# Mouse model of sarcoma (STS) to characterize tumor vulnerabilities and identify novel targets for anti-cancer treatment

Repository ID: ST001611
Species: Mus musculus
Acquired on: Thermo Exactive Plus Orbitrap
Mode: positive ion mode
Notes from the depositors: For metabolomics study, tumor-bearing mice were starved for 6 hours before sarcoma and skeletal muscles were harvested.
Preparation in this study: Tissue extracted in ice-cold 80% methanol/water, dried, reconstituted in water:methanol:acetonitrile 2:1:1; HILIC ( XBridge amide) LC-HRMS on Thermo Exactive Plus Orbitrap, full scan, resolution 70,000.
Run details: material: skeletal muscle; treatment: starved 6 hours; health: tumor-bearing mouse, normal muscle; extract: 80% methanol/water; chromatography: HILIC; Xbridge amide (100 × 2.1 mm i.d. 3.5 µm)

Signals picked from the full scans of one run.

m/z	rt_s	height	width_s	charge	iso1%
279.086	506	7.8e5	7	1	11
224.103	506	5.9e5	7	-	-
276.192	507	1.6e6	7	1	12
325.113	507	5.4e5	6	1	10
176.165	508	2.4e6	12	-	-
522.204	508	1.4e6	6	1	18
282.120	511	1.6e6	6	1	10
98.975	511	1.6e6	46	-	-
140.002	511	8.9e5	28	-	-
137.071	512	4.7e6	9	1	7
130.098	512	8.3e5	23	1	6
165.051	512	7.2e5	31	-	-
205.119	513	2.5e6	8	1	8
114.066	513	9.0e5	24	-	-
98.976	524	1.5e6	4	-	-
142.035	530	1.7e6	28	1	4
98.976	530	1.6e6	15	-	-
158.013	530	5.8e5	24	1	5
160.902	535	1.9e6	6	-	-
174.896	535	8.3e5	6	-	-
314.788	535	5.9e5	6	-	-
212.852	536	1.7e6	21	-	-
136.934	536	5.6e5	8	-	-
96.925	537	1.2e6	7	-	-
177.879	537	6.4e5	19	-	-
372.830	539	6.0e6	14	-	-
470.807	539	4.3e6	13	-	-
316.921	539	2.7e6	14	1	6
292.882	539	2.7e6	15	-	-
570.782	539	1.3e6	12	1	11
220.902	539	9.7e5	13	1	3
122.925	539	8.7e5	15	-	-
488.836	539	8.4e5	12	1	10
136.935	539	8.2e5	7	-	-
764.738	540	2.5e6	10	1	25
374.828	540	2.0e6	14	1	8
472.805	540	1.8e6	13	-	-
862.715	540	1.3e6	8	1	28
414.898	540	1.2e6	12	1	9
584.816	540	1.1e6	12	1	11
84.911	540	1.0e6	7	-	-
512.875	540	8.7e5	10	1	14
530.828	540	8.4e5	12	1	14
610.852	540	6.8e5	10	1	14
630.803	540	5.9e5	12	-	-
136.945	540	5.9e5	6	-	-
332.895	541	9.8e7	12	1	7
234.917	541	8.3e7	12	1	4
528.849	541	2.1e7	8	1	11
626.826	541	1.7e7	8	1	14
430.872	541	1.6e7	10	1	10
724.803	541	3.7e6	8	1	15
336.890	541	2.9e6	12	1	7
318.879	541	2.2e6	12	1	5
630.823	541	1.7e6	8	1	17
532.846	541	1.4e6	9	1	13
822.780	541	1.4e6	8	1	20
434.867	541	8.5e5	10	-	-
612.810	541	8.0e5	8	1	12
334.875	541	7.5e5	14	-	-
514.833	541	6.5e5	10	1	11
728.801	541	5.3e5	9	-	-
136.940	542	1.3e8	15	1	2
290.884	542	8.9e6	15	-	-
666.761	542	3.4e6	10	1	24
568.784	542	2.6e6	12	1	13
486.839	542	1.7e6	12	1	10
238.914	542	1.4e6	12	-	-
140.937	542	8.2e5	14	-	-
318.919	542	6.0e5	13	-	-
176.876	545	5.3e7	19	-	-
94.930	545	1.3e7	17	-	-
178.874	545	1.1e7	19	1	1
192.907	545	2.9e6	15	-	-
274.853	545	9.2e5	16	-	-
136.935	545	8.2e5	13	-	-
136.947	545	7.1e5	13	-	-
194.905	545	6.1e5	15	-	-
428.796	545	5.6e5	16	-	-
96.928	547	1.8e6	21	-	-
330.819	547	1.1e6	19	-	-
278.952	549	5.2e5	21	1	17
314.788	550	7.0e5	11	-	-
160.902	555	9.7e6	6	1	1
156.042	555	2.3e6	11	1	5
142.035	555	8.3e5	10	1	4
300.947	556	4.2e6	6	1	6
218.944	556	3.7e6	6	1	4
78.956	556	1.7e6	6	-	-
258.936	556	1.1e6	5	-	-
324.908	556	1.0e6	5	-	-
144.928	557	1.4e7	8	1	1
120.966	557	3.3e6	11	1	2
382.950	557	1.2e6	6	1	9
266.923	557	1.0e6	11	-	-
250.892	557	6.7e5	6	-	-
180.904	557	5.7e5	7	-	-
104.992	559	5.6e7	7	1	3
284.973	559	1.5e7	11	1	7
202.970	559	6.0e6	11	1	4
242.962	559	3.0e6	12	1	5
308.934	559	2.6e6	11	1	6
390.937	559	1.1e6	9	-	-
472.940	559	7.2e5	9	1	12
464.953	559	5.7e5	9	1	11
366.976	560	4.1e6	9	1	8
530.983	560	1.3e6	8	1	12
554.943	560	5.4e5	8	1	16
186.996	561	4.0e7	10	1	5
515.008	561	6.2e6	7	1	13
448.979	561	2.5e6	9	1	11
254.983	561	1.6e6	10	1	7
144.985	561	1.3e6	10	-	-
679.014	561	1.1e6	7	1	18
546.957	561	5.6e5	9	1	12
612.985	561	5.5e5	8	1	15
761.017	561	5.1e5	7	1	24
268.999	562	8.3e7	9	1	7
104.992	562	6.2e7	9	1	2
128.954	562	4.3e7	14	1	1
351.002	562	1.6e7	9	1	9
292.960	562	1.3e7	9	1	6
226.988	562	1.3e7	10	1	4
433.005	562	1.3e7	8	1	11
374.963	562	6.1e6	9	1	7
456.966	562	4.2e6	9	1	11
250.949	562	3.8e6	12	1	3
538.970	562	2.9e6	7	1	10
597.012	562	2.6e6	7	1	16
332.953	562	2.2e6	10	1	6
620.972	562	1.6e6	7	1	13
398.924	562	1.5e6	12	1	7
480.928	562	1.1e6	9	1	10
562.931	562	9.5e5	9	1	14
414.956	562	9.1e5	9	1	9
702.976	562	8.7e5	8	1	17
496.959	562	7.9e5	9	1	45
644.934	562	6.6e5	9	1	15
784.979	562	6.1e5	7	1	18
344.985	562	5.0e5	14	1	10
164.930	563	1.5e6	15	-	-
262.982	563	8.3e5	17	1	7
210.957	563	6.0e5	13	-	-
274.911	566	8.1e5	20	-	-
247.004	566	7.0e5	17	1	11
142.948	568	7.3e5	20	-	-
140.068	568	6.9e5	13	1	5
168.946	568	6.0e5	15	-	-
95.060	569	4.0e6	4	-	-
124.025	570	6.8e5	25	-	-
98.975	572	1.4e6	10	-	-
112.087	573	2.9e7	6	-	-
165.051	574	5.8e5	10	-	-
112.087	578	3.2e7	7	1	6
95.060	578	1.5e7	13	1	6
83.060	579	1.3e6	8	1	5
95.061	584	1.5e7	14	-	-
98.975	584	2.1e6	14	-	-
124.025	584	9.8e5	15	-	-
165.051	584	8.1e5	11	-	-
118.086	585	3.1e6	14	-	-
113.090	588	1.3e6	6	-	-
98.975	591	2.1e6	19	-	-
98.976	606	1.9e6	12	-	-
124.025	606	6.3e5	15	-	-
116.986	610	5.2e5	41	-	-
246.182	626	7.1e6	13	1	12
203.151	626	1.6e6	25	1	8
179.129	629	2.4e6	12	2	19
357.250	630	1.8e6	12	-	-
84.081	632	5.3e5	4	-	-
124.025	633	8.0e5	21	-	-
161.129	636	3.3e6	12	1	8
191.139	636	7.7e5	13	1	9
156.077	636	6.6e5	77	1	6
169.095	636	5.0e5	14	-	-
147.113	638	7.0e6	14	1	0
130.087	638	4.6e6	14	1	6
84.081	638	1.8e6	13	1	6
189.160	639	9.2e6	14	1	9
132.077	639	3.2e6	37	1	4
189.135	642	5.1e5	17	1	8
175.119	643	2.8e7	19	1	7
98.975	643	1.8e6	13	-	-
140.002	643	1.3e6	66	-	-
124.025	643	9.6e5	10	-	-
123.055	661	6.3e5	86	-	-
124.025	662	7.1e5	8	-	-
88.076	675	5.8e5	11	-	-
124.025	682	9.0e5	41	-	-
88.076	682	5.9e5	24	-	-
98.976	698	1.3e6	13	-	-
88.076	706	5.9e5	21	-	-
88.076	725	5.7e5	11	-	-
